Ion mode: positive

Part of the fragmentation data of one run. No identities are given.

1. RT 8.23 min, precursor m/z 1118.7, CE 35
666.5|100

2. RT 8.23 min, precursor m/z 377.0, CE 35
309.0|100;308.0|34

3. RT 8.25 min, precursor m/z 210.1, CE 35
192.9|100;175.1|6

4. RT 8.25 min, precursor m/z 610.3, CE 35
448.2|100;397.3|99;398.4|27;449.2|24;577.2|22;195.1|17;436.2|14;368.2|11;365.3|10;578.3|10

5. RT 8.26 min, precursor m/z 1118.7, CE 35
949.9|100;939.5|86;1078.2|72

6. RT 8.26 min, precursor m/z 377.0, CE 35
309.0|100;308.0|27

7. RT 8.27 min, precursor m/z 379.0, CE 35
311.0|100;310.0|32

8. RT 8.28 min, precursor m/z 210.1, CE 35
193.0|100;175.0|5

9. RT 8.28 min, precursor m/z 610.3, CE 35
448.2|100;397.2|93;398.3|39;449.2|33;577.3|23;195.1|14;368.2|14;578.2|14;436.2|13;365.3|13

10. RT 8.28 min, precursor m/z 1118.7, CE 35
614.9|100;501.5|88

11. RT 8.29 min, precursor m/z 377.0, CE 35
309.0|100;308.0|29

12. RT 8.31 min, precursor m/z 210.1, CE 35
192.9|100;175.0|6

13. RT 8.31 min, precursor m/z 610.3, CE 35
397.3|100;448.2|97;398.4|27;577.3|24;449.2|23;195.1|16;436.2|14;365.2|12;578.4|10;368.2|10

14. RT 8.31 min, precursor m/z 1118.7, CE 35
667.2|100

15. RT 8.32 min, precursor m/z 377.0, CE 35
309.0|100;308.1|32

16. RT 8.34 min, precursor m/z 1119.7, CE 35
974.6|100;765.3|67

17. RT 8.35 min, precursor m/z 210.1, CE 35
192.9|100;175.1|7

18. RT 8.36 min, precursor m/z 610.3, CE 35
397.3|100;448.2|97;398.3|24;449.2|22;577.3|22;195.1|15;436.1|14;368.1|12;365.3|12;578.3|8

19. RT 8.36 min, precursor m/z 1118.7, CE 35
877.0|100;392.2|33;681.3|27;667.6|23;668.6|15

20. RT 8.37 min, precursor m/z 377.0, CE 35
309.0|100;307.9|29

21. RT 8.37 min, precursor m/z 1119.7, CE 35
988.9|100;763.0|31

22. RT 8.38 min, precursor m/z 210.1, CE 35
192.9|100;175.0|6

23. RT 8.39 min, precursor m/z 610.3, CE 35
397.3|100;448.2|95;398.3|27;449.2|25;577.3|23;195.1|16;436.1|14;365.3|14;368.2|12;578.3|9

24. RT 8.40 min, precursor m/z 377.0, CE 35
309.0|100;308.1|41

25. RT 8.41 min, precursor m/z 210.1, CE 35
192.9|100;175.1|6

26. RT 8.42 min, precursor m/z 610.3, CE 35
448.2|100;397.3|93;449.3|34;398.2|33;577.3|21;195.1|16;436.1|14;365.2|12;368.1|11;578.4|9

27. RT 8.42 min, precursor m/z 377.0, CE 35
309.0|100;307.9|29

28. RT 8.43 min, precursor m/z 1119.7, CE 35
446.5|100

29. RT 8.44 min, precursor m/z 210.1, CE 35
192.9|100;175.1|5

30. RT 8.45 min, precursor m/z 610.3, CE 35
397.3|100;448.2|99;449.2|31;398.3|28;577.2|20;436.1|16;195.1|14;578.3|12;365.2|12;368.1|12

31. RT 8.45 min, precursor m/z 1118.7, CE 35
909.1|100;667.5|48

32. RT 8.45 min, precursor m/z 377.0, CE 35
309.0|100;308.0|30

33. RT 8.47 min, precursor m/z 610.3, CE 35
448.2|100;397.2|99;449.2|29;398.2|26;577.3|23;195.1|16;436.2|15;365.3|13;368.2|12;578.3|10

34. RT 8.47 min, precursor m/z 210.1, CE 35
192.9|100;175.0|7

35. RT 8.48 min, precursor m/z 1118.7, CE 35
990.8|100;609.1|55;667.4|38;1008.6|31

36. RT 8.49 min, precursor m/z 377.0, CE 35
309.0|100;308.0|29

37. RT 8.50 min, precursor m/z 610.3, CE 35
448.2|100;397.2|97;398.3|28;449.3|27;577.3|24;195.1|17;436.2|16;368.2|12;365.3|11;578.4|9

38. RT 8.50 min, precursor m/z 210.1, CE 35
192.9|100;175.0|6

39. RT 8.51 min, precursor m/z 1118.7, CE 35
393.4|100

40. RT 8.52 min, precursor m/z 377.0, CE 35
309.0|100;308.0|28

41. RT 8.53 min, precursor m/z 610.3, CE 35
448.2|100;397.2|98;398.3|31;449.2|30;577.3|22;436.1|19;195.2|16;578.4|13;368.3|12;365.2|11

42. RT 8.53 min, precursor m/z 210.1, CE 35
192.9|100;175.0|6

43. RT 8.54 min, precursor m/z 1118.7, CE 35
767.4|100;586.5|79;632.5|70;339.3|22;683.2|15

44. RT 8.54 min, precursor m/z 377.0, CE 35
309.0|100;308.0|30

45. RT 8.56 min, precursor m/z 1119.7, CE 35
1087.3|100

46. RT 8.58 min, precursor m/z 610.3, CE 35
397.2|100;448.2|96;398.2|25;449.2|25;577.3|23;195.1|15;365.2|12;436.2|12;368.3|9;578.3|9

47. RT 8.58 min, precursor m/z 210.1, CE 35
192.9|100;175.0|6

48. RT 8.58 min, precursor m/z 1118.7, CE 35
1087.3|100

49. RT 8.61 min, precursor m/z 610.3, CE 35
448.2|100;397.2|99;398.3|24;577.2|23;449.2|23;436.1|15;195.1|13;368.1|12;365.2|11;236.2|8

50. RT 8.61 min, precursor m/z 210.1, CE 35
192.9|100;175.0|6

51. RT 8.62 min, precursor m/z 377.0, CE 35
309.0|100;308.0|30

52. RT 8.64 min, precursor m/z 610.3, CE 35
448.3|100;397.2|97;449.2|41;398.2|39;577.3|20;195.2|14;436.2|13;578.3|13;368.3|11;365.2|11

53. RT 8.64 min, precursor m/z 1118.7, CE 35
1005.8|100;608.4|98

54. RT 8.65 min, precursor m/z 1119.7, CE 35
768.7|100;917.6|65;1092.9|32

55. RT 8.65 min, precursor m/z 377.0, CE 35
309.0|100;308.0|32

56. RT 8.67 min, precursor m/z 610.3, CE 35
448.2|100;397.3|94;449.2|33;398.3|29;577.2|22;195.1|15;436.1|15;578.2|12;365.2|11;368.2|9

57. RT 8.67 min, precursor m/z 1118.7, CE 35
956.3|100;794.4|63

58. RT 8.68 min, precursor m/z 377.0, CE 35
309.0|100;308.0|30

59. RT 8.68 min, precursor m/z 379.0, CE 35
311.0|100;310.0|31

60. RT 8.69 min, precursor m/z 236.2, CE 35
86.2|100;87.1|59;218.2|1

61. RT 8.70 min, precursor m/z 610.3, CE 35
448.2|100;397.2|99;398.3|25;449.2|24;577.2|22;195.1|16;436.2|14;365.3|12;368.2|10;236.3|8

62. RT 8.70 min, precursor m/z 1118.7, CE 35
725.1|100;680.4|59;650.1|42

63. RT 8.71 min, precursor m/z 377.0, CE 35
309.1|100;308.1|40

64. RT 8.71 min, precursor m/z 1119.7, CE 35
683.2|100;1088.1|28

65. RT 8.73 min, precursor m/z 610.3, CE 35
448.2|100;397.3|95;398.4|32;449.2|28;577.3|23;436.1|16;195.2|16;365.3|13;578.2|9;368.1|9

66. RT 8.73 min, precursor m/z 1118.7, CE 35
1091.4|100

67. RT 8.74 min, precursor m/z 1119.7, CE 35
1013.2|100;1119.5|83;498.8|65

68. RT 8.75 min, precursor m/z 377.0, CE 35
309.0|100;308.0|31

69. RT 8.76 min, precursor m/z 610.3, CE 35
397.3|100;448.2|97;398.2|24;449.2|23;577.2|22;195.1|14;436.1|14;365.2|11;368.2|11;578.3|10

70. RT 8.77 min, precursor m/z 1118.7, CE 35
359.1|100

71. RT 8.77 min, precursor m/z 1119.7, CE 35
648.3|100

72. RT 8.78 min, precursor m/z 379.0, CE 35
310.9|100;309.9|29

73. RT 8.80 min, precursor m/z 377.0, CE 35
309.0|100;308.0|37

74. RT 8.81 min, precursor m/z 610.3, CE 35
397.2|100;448.2|99;398.3|28;449.3|27;577.2|22;195.2|14;436.2|13;365.2|11;368.2|11;578.3|10

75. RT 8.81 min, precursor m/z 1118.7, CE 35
908.3|100;1033.6|84

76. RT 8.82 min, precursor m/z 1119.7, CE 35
1008.9|100

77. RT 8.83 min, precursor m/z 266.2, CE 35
238.0|100;249.0|71;202.0|50;251.0|20;248.1|16;166.0|14;250.0|12;222.4|7;174.0|5;239.1|5

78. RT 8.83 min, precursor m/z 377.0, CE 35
309.0|100;308.1|39

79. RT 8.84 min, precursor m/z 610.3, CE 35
448.2|100;397.3|97;398.3|25;577.3|23;449.2|22;436.1|15;195.1|14;365.3|12;368.1|12;578.3|9

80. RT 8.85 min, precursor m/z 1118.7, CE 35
1086.7|100;667.5|94;1090.8|76;1073.1|36;781.4|36

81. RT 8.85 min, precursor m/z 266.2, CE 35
238.1|100;249.1|95;201.9|60;251.1|23;248.0|23;237.4|10;174.1|10;239.1|9;166.1|8;203.2|7

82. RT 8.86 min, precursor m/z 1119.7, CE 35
651.1|100

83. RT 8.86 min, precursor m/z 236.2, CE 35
86.1|100;87.2|57;166.2|1

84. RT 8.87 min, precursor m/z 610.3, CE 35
397.2|100;448.2|99;398.2|29;449.2|28;577.3|25;436.1|14;195.1|13;365.3|12;368.2|11;578.3|10

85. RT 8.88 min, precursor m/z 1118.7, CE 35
649.1|100;663.4|55;605.3|52

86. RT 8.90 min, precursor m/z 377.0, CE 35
309.0|100;308.0|33

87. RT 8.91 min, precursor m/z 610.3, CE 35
397.3|100;448.2|94;577.3|24;398.3|22;449.3|21;195.1|14;436.2|12;365.3|11;368.2|10;578.3|9

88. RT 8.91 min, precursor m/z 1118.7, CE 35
583.2|100

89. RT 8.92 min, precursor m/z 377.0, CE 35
309.0|100;308.0|31

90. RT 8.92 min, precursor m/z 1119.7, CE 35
681.5|100

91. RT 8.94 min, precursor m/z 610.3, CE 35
397.3|100;448.2|92;449.3|31;398.3|29;577.3|23;195.1|15;436.1|14;365.3|13;368.1|12;578.3|10

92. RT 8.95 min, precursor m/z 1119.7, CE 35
434.4|100;910.3|44

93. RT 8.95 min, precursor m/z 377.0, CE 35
309.0|100;308.0|38

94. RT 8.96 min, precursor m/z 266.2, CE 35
238.0|100;202.1|48;249.3|30;251.2|16;166.1|15;248.5|14;203.1|13;192.2|10;174.0|7;220.2|6

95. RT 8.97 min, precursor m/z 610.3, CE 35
448.2|100;397.2|99;398.2|27;449.2|26;577.3|23;195.2|16;436.1|12;578.3|11;365.2|11;368.2|10

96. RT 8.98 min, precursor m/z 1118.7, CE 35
1069.8|100

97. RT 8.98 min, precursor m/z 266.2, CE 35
238.0|100;202.0|66;249.1|62;251.0|25;248.5|18;166.0|13;174.1|13;223.2|9;206.6|7;203.1|5

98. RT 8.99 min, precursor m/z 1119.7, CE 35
1089.4|100;1101.0|91;1091.4|79

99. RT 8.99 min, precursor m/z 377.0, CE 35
309.0|100;308.0|33

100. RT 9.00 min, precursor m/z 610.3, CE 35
397.3|100;448.2|98;449.2|24;398.2|24;577.2|23;436.1|15;195.1|14;365.2|11;368.2|9;578.2|9

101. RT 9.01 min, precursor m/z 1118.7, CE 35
677.3|100;753.3|26

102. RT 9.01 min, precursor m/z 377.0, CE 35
309.0|100;308.0|30

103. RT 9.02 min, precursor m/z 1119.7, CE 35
1076.2|100;992.6|98;1101.1|89;1075.5|76;1099.8|37

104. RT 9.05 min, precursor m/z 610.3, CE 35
397.2|100;448.2|100;398.2|32;449.2|31;577.3|24;195.1|16;436.2|15;365.2|12;368.2|11;578.4|10

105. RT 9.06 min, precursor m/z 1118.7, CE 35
721.3|100;1089.2|59

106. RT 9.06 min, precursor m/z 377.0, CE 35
308.9|100;307.9|29

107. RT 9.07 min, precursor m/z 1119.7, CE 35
1087.0|100;1091.4|12

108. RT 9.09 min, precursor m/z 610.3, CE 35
448.2|100;397.2|96;398.2|50;449.2|47;577.2|22;578.2|19;195.2|18;436.2|14;368.1|12;365.2|11

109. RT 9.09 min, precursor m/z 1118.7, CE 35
340.1|100

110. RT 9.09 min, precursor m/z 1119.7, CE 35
926.6|100;897.8|66;908.7|29

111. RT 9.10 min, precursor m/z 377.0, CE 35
309.0|100;308.0|36

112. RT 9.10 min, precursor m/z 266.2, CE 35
238.0|100;249.2|79;202.1|72;248.1|32;251.1|28;166.1|19;224.8|8;239.2|8;167.0|8;174.0|7

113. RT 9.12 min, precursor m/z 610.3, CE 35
397.2|100;448.2|95;398.2|28;449.2|24;577.3|22;195.1|14;436.2|13;368.1|13;365.2|10;578.2|8

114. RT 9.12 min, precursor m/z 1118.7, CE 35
1087.1|100

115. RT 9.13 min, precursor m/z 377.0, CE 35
309.0|100;308.0|31;359.1|1

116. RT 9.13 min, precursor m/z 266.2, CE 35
237.9|100;249.2|91;202.1|58;251.1|20;248.2|16;225.1|13;166.2|12;167.1|9;222.1|8;223.1|6

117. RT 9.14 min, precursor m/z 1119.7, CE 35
1009.8|100;910.8|93

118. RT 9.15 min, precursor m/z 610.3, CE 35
448.2|100;397.3|94;398.3|30;449.3|26;577.3|22;195.1|16;365.3|13;368.2|11;436.2|11;578.3|10
